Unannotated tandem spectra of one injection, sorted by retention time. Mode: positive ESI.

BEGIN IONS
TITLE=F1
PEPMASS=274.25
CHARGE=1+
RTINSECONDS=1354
122.137 5
136.165 4
152.910 3
172.216 3
185.003 3
196.122 3
214.133 9
216.132 11
218.123 8
228.100 11
230.176 3
230.834 3
232.161 6
237.875 7
242.123 4
246.060 14
256.127 100
257.147 12
END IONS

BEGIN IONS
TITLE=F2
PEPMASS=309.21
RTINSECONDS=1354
171.063 3
185.142 3
233.152 3
237.134 4
249.177 6
250.831 3
253.165 4
259.304 3
263.026 9
265.144 4
266.217 3
267.052 9
273.080 13
276.851 4
281.086 13
291.096 100
291.984 22
293.114 4
END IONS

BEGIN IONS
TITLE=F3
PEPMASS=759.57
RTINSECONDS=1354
324.257 63
367.099 82
371.170 53
395.111 32
423.661 51
487.187 43
514.134 32
537.184 96
568.994 58
615.369 58
619.143 73
631.371 69
635.947 38
678.327 87
702.374 43
714.432 72
715.247 54
741.348 100
END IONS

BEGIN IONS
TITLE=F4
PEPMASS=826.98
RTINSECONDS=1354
312.961 7
471.260 20
581.291 44
586.464 45
609.621 8
645.214 8
680.202 15
711.238 21
744.082 9
754.291 8
759.170 22
767.369 46
782.487 40
783.892 50
794.944 8
807.447 22
808.727 100
809.327 39
END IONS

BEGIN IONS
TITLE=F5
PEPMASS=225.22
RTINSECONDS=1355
80.957 5
82.906 7
94.975 15
96.926 13
108.941 8
110.995 7
123.107 10
137.000 8
149.088 5
151.175 11
164.933 7
169.089 10
181.033 6
183.012 9
189.083 16
197.185 7
207.087 100
210.074 8
END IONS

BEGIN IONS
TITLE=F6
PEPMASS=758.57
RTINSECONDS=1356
260.897 23
287.322 18
504.422 15
508.529 15
533.322 33
538.604 36
553.436 20
567.837 10
614.657 9
622.219 19
629.260 18
631.449 10
633.009 21
679.199 23
685.234 18
705.475 17
740.198 100
740.901 12
END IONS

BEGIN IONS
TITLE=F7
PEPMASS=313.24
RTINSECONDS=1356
183.128 5
186.811 4
200.209 3
213.063 3
242.851 4
249.027 4
253.132 5
254.057 4
255.158 4
267.198 17
267.987 5
269.195 3
271.046 8
277.203 17
281.288 4
284.992 6
295.048 100
296.122 5
END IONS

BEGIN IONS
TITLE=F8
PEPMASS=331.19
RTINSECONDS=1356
170.949 4
189.102 3
215.182 5
229.277 3
257.078 6
259.263 4
268.990 4
271.256 10
276.969 12
285.157 9
287.089 5
287.966 4
289.234 6
295.178 30
299.049 4
303.151 5
313.041 100
314.134 11
END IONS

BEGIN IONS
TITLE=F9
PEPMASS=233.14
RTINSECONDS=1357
120.939 2
139.091 3
144.114 2
158.131 5
159.134 2
163.035 4
171.201 3
172.953 3
175.152 4
177.014 100
187.221 8
189.125 5
191.042 31
200.193 3
201.987 4
205.232 11
215.096 32
218.026 4
END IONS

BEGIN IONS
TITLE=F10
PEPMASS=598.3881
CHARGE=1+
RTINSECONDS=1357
308.195 46
311.092 12
326.246 9
333.040 12
396.291 11
452.144 9
453.375 17
470.241 14
471.671 10
484.298 9
488.138 9
499.425 16
519.313 20
534.001 15
562.035 100
580.020 46
580.578 19
581.148 48
END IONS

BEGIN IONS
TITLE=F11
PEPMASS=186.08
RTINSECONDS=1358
95.133 2
96.058 4
107.984 2
115.989 2
125.918 22
127.034 6
138.080 6
140.080 11
142.083 2
143.087 2
144.019 37
155.960 2
158.159 2
168.045 100
168.963 5
END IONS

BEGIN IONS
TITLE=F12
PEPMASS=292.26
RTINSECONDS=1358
147.932 4
152.142 6
166.027 5
192.184 4
204.035 7
219.093 100
220.116 4
228.169 4
232.075 9
233.096 5
238.253 4
246.061 15
249.159 6
250.152 8
256.282 4
264.307 10
274.121 56
275.095 23
END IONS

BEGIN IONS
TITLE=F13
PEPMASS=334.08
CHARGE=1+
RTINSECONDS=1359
222.060 11
272.175 15
277.291 9
287.969 16
289.177 11
290.048 15
291.982 9
296.969 18
305.190 11
306.100 10
315.163 46
316.106 100
317.156 10
END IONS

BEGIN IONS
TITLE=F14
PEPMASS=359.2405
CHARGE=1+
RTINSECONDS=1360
226.081 3
231.070 8
280.164 4
296.938 3
300.295 3
300.892 3
303.250 4
313.084 10
315.378 5
316.175 3
317.157 5
323.061 13
327.096 8
331.208 7
340.372 6
341.093 100
342.065 7
343.009 4
END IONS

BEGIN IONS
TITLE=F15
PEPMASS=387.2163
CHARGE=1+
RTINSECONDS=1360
229.173 10
257.166 19
261.158 4
285.267 7
299.302 4
301.171 4
313.288 3
323.065 6
327.171 4
329.089 3
330.225 3
331.115 100
341.096 4
343.178 5
351.114 17
355.240 5
359.277 27
369.144 63
END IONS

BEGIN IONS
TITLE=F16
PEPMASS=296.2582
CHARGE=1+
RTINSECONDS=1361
192.990 5
204.235 4
213.208 5
222.276 5
226.057 9
236.206 21
250.241 6
251.228 14
252.142 12
254.022 9
255.099 18
260.084 26
261.186 5
268.127 6
269.224 7
278.131 100
279.013 51
279.919 6
END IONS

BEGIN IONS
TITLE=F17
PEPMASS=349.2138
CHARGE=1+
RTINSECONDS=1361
253.119 3
289.153 2
289.980 4
290.885 2
295.068 16
303.112 11
305.263 2
313.147 11
321.074 4
331.078 100
331.855 6
END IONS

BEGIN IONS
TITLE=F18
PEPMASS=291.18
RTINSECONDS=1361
163.102 10
175.002 6
177.056 6
189.155 5
203.146 23
205.019 22
217.164 18
219.017 12
229.101 5
231.026 13
235.140 10
245.175 24
249.176 23
255.077 6
259.149 5
263.223 9
273.121 100
274.074 7
END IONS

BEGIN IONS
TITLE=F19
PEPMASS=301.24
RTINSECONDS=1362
151.159 4
187.126 4
203.115 4
211.027 5
217.102 5
219.144 5
227.218 5
241.181 7
242.169 6
255.228 17
256.196 4
257.256 5
259.259 7
265.124 5
269.084 5
273.108 8
283.194 100
284.147 5
END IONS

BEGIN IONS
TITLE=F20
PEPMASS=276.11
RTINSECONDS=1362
165.940 6
188.201 9
189.047 7
196.932 6
202.174 14
206.162 6
216.187 15
217.207 25
218.233 13
220.225 20
230.189 22
231.128 16
232.233 11
234.121 17
247.913 12
257.221 15
258.239 100
259.244 11
END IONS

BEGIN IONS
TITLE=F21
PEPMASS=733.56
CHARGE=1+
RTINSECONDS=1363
349.155 41
387.060 100
406.173 35
477.353 33
496.798 39
508.117 32
513.400 43
539.237 31
571.158 49
651.265 30
657.295 53
672.985 29
686.895 46
689.382 84
697.125 84
701.213 50
715.172 71
716.572 48
END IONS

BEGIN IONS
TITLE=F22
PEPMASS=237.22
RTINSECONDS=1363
81.006 3
94.969 4
97.063 3
108.957 5
121.022 5
123.032 8
124.979 3
135.020 10
137.053 5
149.087 11
151.058 2
163.067 8
165.067 3
177.044 6
191.143 3
195.103 4
209.035 3
219.112 100
END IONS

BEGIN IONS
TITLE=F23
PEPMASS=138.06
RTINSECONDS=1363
68.985 25
81.883 12
91.941 5
95.067 14
96.014 100
97.059 26
109.956 45
119.934 31
121.028 60
END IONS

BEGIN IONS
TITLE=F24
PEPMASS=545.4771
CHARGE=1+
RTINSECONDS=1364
219.227 10
237.146 19
255.129 100
272.279 4
272.945 17
473.456 2
489.122 3
499.324 2
501.160 4
509.177 7
510.368 4
527.148 9
528.162 4
END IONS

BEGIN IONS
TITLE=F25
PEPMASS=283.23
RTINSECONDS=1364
95.035 4
161.079 6
173.160 5
211.027 5
223.182 10
224.280 5
227.123 7
229.097 4
237.167 17
239.245 10
240.203 6
241.064 7
247.228 18
251.039 23
255.247 9
256.131 5
265.120 100
265.901 19
END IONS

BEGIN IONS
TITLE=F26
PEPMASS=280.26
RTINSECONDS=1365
128.120 3
137.012 4
149.043 19
149.923 12
163.186 7
167.004 39
168.057 36
209.087 4
216.128 4
220.026 5
225.204 5
234.026 8
236.157 20
238.077 8
245.202 31
252.188 8
262.083 70
263.120 100
END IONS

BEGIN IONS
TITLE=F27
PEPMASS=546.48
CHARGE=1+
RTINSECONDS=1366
219.232 10
220.210 10
237.223 15
238.199 14
255.141 100
256.081 77
273.016 16
273.760 14
419.299 6
473.312 4
483.345 4
489.368 8
501.268 7
510.465 5
514.152 5
528.265 16
528.991 4
529.510 6
END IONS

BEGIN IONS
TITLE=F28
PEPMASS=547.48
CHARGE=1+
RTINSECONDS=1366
219.142 23
221.154 12
238.957 12
255.088 44
256.000 58
257.211 50
273.725 16
274.848 11
375.237 16
458.808 11
501.362 14
502.221 16
503.147 20
510.829 20
511.346 18
515.199 14
529.236 100
530.185 21
END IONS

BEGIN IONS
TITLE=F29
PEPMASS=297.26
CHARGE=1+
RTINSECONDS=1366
209.101 5
227.053 4
228.155 3
233.051 3
237.029 8
239.012 4
240.974 8
242.925 4
251.034 12
253.121 5
255.133 8
256.131 19
261.148 9
265.303 4
269.290 5
279.105 100
280.077 5
281.988 4
END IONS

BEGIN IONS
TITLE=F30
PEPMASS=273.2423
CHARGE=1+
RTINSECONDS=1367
171.142 5
177.014 4
186.129 8
191.017 6
194.942 8
199.173 9
203.057 9
209.187 12
211.001 7
213.151 10
215.174 18
217.230 20
226.996 10
228.213 5
229.032 11
237.072 11
255.091 100
255.948 11
END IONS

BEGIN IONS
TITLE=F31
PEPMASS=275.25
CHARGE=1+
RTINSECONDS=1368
138.102 5
148.063 14
173.137 6
175.190 6
185.224 4
186.873 6
201.113 4
202.171 8
206.015 5
215.096 19
217.088 5
229.245 22
232.173 10
239.212 20
243.054 9
247.274 15
257.211 100
258.100 21
END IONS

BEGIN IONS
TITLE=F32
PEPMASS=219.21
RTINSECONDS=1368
80.945 13
92.910 7
94.907 14
106.976 17
109.029 24
121.042 44
123.050 17
135.026 69
137.150 16
145.080 3
149.066 100
163.064 72
175.097 6
177.008 30
191.211 8
201.003 23
202.059 4
203.082 39
END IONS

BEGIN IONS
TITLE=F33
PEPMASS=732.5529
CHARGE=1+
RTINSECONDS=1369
364.030 66
437.232 16
478.242 21
517.004 16
576.201 23
584.636 19
587.366 24
605.336 21
615.233 24
628.419 17
636.235 23
688.286 24
696.345 28
702.155 16
704.328 24
713.902 100
714.943 66
720.082 26
END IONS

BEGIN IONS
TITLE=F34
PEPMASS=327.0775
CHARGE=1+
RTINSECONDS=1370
152.083 10
152.980 26
171.096 13
215.003 100
216.055 6
226.963 9
228.120 30
229.056 35
233.088 96
234.150 7
251.008 19
255.910 5
269.194 5
281.161 11
283.123 5
291.154 20
308.183 10
309.017 51
END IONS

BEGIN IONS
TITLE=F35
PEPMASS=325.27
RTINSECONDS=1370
196.851 10
209.189 9
225.268 5
228.877 6
247.201 5
261.165 5
262.990 11
268.101 38
269.120 95
271.084 7
279.173 19
281.038 13
289.186 14
293.192 12
297.184 10
306.738 7
307.272 100
308.278 6
END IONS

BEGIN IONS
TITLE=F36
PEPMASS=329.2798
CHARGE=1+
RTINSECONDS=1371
114.011 44
130.027 100
155.992 83
157.975 12
199.881 23
269.018 18
287.142 63
293.159 3
301.274 3
311.068 16
END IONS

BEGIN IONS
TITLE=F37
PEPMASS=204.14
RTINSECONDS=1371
125.929 7
137.989 1
144.022 1
148.030 2
162.052 1
163.193 1
168.016 5
176.001 2
185.988 11
187.165 1
188.088 1
189.053 19
204.138 100
END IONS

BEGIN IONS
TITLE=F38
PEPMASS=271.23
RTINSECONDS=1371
113.124 3
169.043 2
185.214 4
195.244 3
197.083 3
209.201 6
211.151 11
212.155 2
213.127 3
215.180 9
216.945 6
224.976 5
227.100 6
229.034 9
235.215 38
243.193 8
253.046 100
254.155 9
END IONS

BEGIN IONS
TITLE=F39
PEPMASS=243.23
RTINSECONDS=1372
130.026 7
133.073 2
161.211 2
172.046 3
173.121 3
183.079 32
187.142 3
197.097 7
199.055 8
200.204 2
200.971 8
207.246 11
211.135 8
215.162 14
225.123 100
226.113 2
228.177 4
END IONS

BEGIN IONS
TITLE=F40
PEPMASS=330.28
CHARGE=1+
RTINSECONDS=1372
113.957 47
115.058 26
130.125 79
131.063 58
156.088 73
157.067 67
157.978 12
159.073 6
199.936 16
200.956 23
269.102 10
270.199 16
285.152 6
287.203 29
288.167 100
302.320 7
312.111 44
313.072 12
END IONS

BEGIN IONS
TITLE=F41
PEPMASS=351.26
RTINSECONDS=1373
180.000 18
222.070 59
223.052 8
263.181 5
271.322 3
279.140 4
287.103 3
293.071 4
297.063 6
305.096 8
309.262 100
310.190 4
315.191 10
323.025 5
324.279 4
333.145 74
334.253 6
351.261 10
END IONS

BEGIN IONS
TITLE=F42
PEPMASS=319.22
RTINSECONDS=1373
162.053 3
203.258 2
223.187 3
231.154 8
237.178 6
245.113 6
255.099 3
256.242 2
260.219 3
261.236 8
273.157 25
274.194 3
275.032 8
276.802 2
283.112 9
291.141 6
301.127 100
302.027 8
END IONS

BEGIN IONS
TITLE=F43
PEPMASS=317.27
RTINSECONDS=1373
161.016 3
174.866 4
179.013 4
185.189 3
215.073 3
243.209 7
246.965 3
253.208 4
257.031 5
258.254 4
259.156 5
271.291 21
272.194 5
275.237 5
281.021 16
289.187 7
299.101 100
300.058 10
END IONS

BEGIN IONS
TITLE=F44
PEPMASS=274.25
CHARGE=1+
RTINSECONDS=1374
165.886 6
186.079 6
190.124 9
192.172 8
201.201 9
213.119 8
214.006 11
215.173 37
216.146 8
228.151 20
229.146 15
229.898 9
231.145 19
232.077 14
233.172 7
238.154 7
246.216 12
256.097 100
END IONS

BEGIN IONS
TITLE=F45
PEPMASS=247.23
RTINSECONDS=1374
107.019 16
123.915 6
126.027 4
177.006 6
187.107 14
189.084 5
191.170 7
201.070 20
202.046 3
202.993 11
205.166 9
206.139 4
211.063 5
218.207 4
218.927 15
229.071 100
230.100 14
232.067 4
END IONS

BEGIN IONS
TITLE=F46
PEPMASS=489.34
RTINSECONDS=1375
351.278 17
361.340 12
390.277 10
391.151 7
421.201 17
425.310 9
427.264 16
428.386 8
435.160 16
443.332 24
444.061 10
445.132 21
451.358 9
453.284 34
469.238 10
470.348 10
471.192 100
472.104 29
END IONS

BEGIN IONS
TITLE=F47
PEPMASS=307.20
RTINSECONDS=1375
177.087 4
193.079 4
199.110 3
205.217 3
233.025 5
235.299 5
245.204 3
247.065 4
253.110 6
261.146 15
262.021 5
264.009 5
265.187 6
271.265 8
279.271 5
288.219 8
289.077 100
290.237 5
END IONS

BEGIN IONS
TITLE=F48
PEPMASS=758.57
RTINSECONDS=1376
326.754 33
432.904 15
435.984 37
493.227 20
559.566 17
600.916 30
629.953 34
652.513 16
654.259 20
669.424 20
672.597 42
676.710 66
690.285 28
694.765 16
715.205 15
722.115 100
740.203 78
740.837 46
END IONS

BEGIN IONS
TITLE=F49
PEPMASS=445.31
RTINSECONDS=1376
237.159 7
355.019 9
358.251 7
367.183 7
375.217 6
386.206 9
387.218 8
389.263 9
392.058 6
399.010 17
400.354 7
402.076 6
409.219 46
413.349 7
426.076 7
427.174 100
427.797 6
428.435 28
END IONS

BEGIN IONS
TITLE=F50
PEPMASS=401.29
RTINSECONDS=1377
194.172 5
259.111 7
273.309 6
274.185 6
287.891 6
330.903 5
340.825 12
342.353 5
344.960 9
347.181 5
354.971 6
356.022 5
359.885 6
365.394 23
371.159 12
373.270 8
383.025 100
384.166 16
END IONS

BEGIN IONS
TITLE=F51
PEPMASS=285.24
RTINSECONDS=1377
145.044 6
201.094 7
211.076 7
221.162 6
224.962 14
225.827 10
227.148 10
228.222 7
229.116 7
231.254 6
239.125 18
241.274 15
243.081 13
249.130 19
253.110 28
257.150 15
267.020 100
268.045 10
END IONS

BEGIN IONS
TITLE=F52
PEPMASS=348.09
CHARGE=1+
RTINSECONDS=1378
136.120 6
147.154 6
162.104 7
167.184 6
174.226 11
192.206 7
203.121 7
214.166 12
219.214 10
220.200 100
221.095 9
302.081 9
303.124 8
306.309 9
312.108 12
329.059 39
330.095 58
331.005 14
END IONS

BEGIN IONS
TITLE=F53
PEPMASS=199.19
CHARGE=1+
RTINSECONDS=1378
83.029 14
84.040 13
93.077 9
96.944 13
108.112 8
110.980 13
125.133 10
135.019 7
139.115 14
140.041 10
142.993 7
153.038 11
157.084 24
163.183 12
171.073 20
181.001 100
182.116 26
187.204 10
END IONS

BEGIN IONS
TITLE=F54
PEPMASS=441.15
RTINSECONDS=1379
273.132 3
295.146 16
314.176 4
334.900 4
361.185 3
368.135 4
369.217 3
381.442 3
395.096 4
396.281 4
400.159 4
403.266 5
404.065 3
405.164 9
413.341 4
422.269 9
423.129 100
424.250 13
END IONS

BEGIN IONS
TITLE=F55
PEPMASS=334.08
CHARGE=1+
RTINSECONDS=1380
272.125 1
274.189 1
287.171 1
288.222 2
290.145 1
296.972 1
298.085 1
305.139 1
306.019 1
315.065 4
316.136 7
334.082 100
END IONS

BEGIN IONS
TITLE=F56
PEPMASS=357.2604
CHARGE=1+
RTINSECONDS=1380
241.210 12
251.288 7
269.242 7
294.197 11
295.254 11
296.987 31
304.156 9
311.023 9
311.825 11
319.079 7
321.342 7
325.979 8
329.269 8
329.971 9
338.337 13
339.065 100
340.119 31
348.377 6
END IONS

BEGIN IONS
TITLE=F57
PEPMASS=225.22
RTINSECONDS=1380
80.944 4
82.914 17
95.067 15
97.021 14
108.885 17
111.011 7
123.061 15
125.046 4
137.021 15
143.062 5
151.105 11
164.982 6
169.120 7
178.970 7
183.179 7
189.142 24
207.070 100
207.970 6
END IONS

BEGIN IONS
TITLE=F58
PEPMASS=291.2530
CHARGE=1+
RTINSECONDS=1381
88.887 12
133.028 19
150.979 100
217.135 3
219.062 2
229.032 6
231.180 2
245.178 5
245.969 4
249.231 4
254.955 4
259.224 3
263.308 3
273.075 31
274.250 4
END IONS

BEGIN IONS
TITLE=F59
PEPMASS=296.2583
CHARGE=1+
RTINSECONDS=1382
175.006 6
193.993 4
195.158 5
210.078 6
224.142 7
236.112 10
237.986 6
250.129 8
251.997 7
253.215 7
255.252 9
260.075 5
261.268 16
264.303 5
268.191 8
269.036 19
278.164 100
279.112 85
END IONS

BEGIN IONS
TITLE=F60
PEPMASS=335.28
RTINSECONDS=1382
132.891 18
177.017 12
185.129 9
195.022 63
217.181 5
229.092 10
261.193 6
271.174 8
272.949 7
274.215 5
289.072 10
291.065 9
291.975 8
299.108 10
307.131 10
317.129 100
318.133 10
320.024 7
END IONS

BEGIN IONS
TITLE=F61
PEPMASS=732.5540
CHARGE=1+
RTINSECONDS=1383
300.025 19
313.298 10
375.401 8
483.164 9
517.463 14
536.302 22
583.837 15
587.328 12
645.686 11
661.510 9
673.680 10
675.750 9
686.745 10
689.068 20
697.315 11
698.082 24
715.437 100
716.418 13
END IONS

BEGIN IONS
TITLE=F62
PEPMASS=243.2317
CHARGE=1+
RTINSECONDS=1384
96.035 3
107.908 3
116.065 3
138.091 2
174.163 4
183.136 5
184.192 16
184.958 14
195.148 4
198.113 12
198.943 10
200.223 5
201.232 5
202.180 13
212.221 19
216.081 19
226.191 100
227.262 21
END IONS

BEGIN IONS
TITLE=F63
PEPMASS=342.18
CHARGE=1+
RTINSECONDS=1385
169.019 2
175.125 3
229.194 13
230.033 4
285.087 98
286.106 100
288.289 11
296.243 3
297.166 3
306.346 3
323.216 2
324.180 52
325.143 4
END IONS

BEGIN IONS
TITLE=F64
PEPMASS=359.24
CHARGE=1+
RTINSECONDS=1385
231.228 6
236.081 3
261.057 3
288.311 6
295.289 7
298.225 6
299.318 11
301.160 6
303.222 5
313.180 9
314.146 5
315.154 7
322.876 11
327.302 9
330.274 5
340.152 4
341.149 100
342.220 7
END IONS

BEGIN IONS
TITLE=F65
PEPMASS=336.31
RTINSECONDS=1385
136.165 5
195.131 8
196.026 6
232.159 15
250.233 6
276.240 10
277.038 6
278.336 5
290.114 15
291.142 10
300.272 14
305.157 4
309.094 6
314.715 4
316.140 7
318.147 100
319.163 22
327.818 7
END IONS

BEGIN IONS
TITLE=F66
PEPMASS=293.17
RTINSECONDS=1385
147.122 4
149.103 14
166.951 11
193.097 4
219.147 34
231.172 6
233.202 8
236.998 13
247.018 8
248.244 10
249.196 9
251.024 4
257.013 11
260.750 5
265.228 16
275.046 100
276.048 11
278.126 4
END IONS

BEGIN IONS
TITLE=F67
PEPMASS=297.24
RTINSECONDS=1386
183.022 3
196.992 4
201.153 3
223.116 4
227.161 3
233.258 4
237.203 8
239.238 6
241.138 4
251.185 13
252.124 3
253.139 4
255.148 7
261.089 14
265.112 3
269.256 6
279.106 100
280.186 14
END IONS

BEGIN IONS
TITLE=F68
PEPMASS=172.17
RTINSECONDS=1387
59.949 6
71.953 2
73.997 2
88.973 16
89.917 5
111.849 4
116.015 42
128.000 3
130.115 100
130.890 3
144.174 5
153.972 24
154.921 2
END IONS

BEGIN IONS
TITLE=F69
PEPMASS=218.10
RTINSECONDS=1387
126.056 26
133.166 11
137.924 8
146.098 6
158.083 7
161.056 7
162.044 15
167.890 43
174.171 10
175.081 12
175.991 24
186.052 48
189.041 27
190.091 36
198.974 10
200.064 100
200.905 10
203.127 16
END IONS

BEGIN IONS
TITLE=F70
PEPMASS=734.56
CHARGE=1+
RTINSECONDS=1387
341.222 55
368.861 32
405.214 54
409.148 50
448.260 32
476.237 71
498.735 52
511.200 34
528.422 50
581.307 66
606.569 44
614.002 30
671.798 85
676.096 49
688.511 35
691.283 69
698.885 73
716.473 100
END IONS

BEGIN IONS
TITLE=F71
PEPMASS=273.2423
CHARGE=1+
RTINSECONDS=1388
100.041 3
171.151 4
173.080 4
191.063 3
199.230 5
209.069 4
211.080 8
213.094 11
215.200 9
217.151 6
227.040 14
230.174 5
231.039 7
236.953 8
241.159 5
245.096 17
255.097 100
256.079 11
END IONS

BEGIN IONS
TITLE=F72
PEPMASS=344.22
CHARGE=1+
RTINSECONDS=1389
175.107 14
176.025 4
213.100 4
288.233 27
289.204 7
290.273 2
306.201 2
325.150 36
326.168 100
327.127 3
END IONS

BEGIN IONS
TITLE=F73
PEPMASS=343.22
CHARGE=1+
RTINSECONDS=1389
175.152 9
176.088 11
211.070 4
212.117 2
288.195 8
289.253 25
307.293 2
324.215 39
325.222 100
END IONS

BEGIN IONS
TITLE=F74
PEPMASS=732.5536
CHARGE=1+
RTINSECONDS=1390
260.805 26
313.998 30
380.289 45
397.315 35
414.982 30
461.054 28
533.196 19
545.311 97
604.459 63
626.923 28
638.348 21
644.375 20
650.074 44
684.204 18
688.400 52
689.192 100
696.188 37
714.228 91
END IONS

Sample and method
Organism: Spheciospongia vesparium
MS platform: 7T LTQ FT Ultra, Thermo Fisher Scientific
Study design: Dissolved organic matter in reef seawater was profiled to test how sponge metabolism changes its composition. Seawater entering (inhalant) and exiting (exhalent) two Caribbean sponge species was compared with off reef seawater.
Sample: method: reverse phase LC, positive ESI, FT-ICR; treatment: exhalent seawater; material: seawater dissolved organic matter extract; setting: near-shore hard bottom reef
Project: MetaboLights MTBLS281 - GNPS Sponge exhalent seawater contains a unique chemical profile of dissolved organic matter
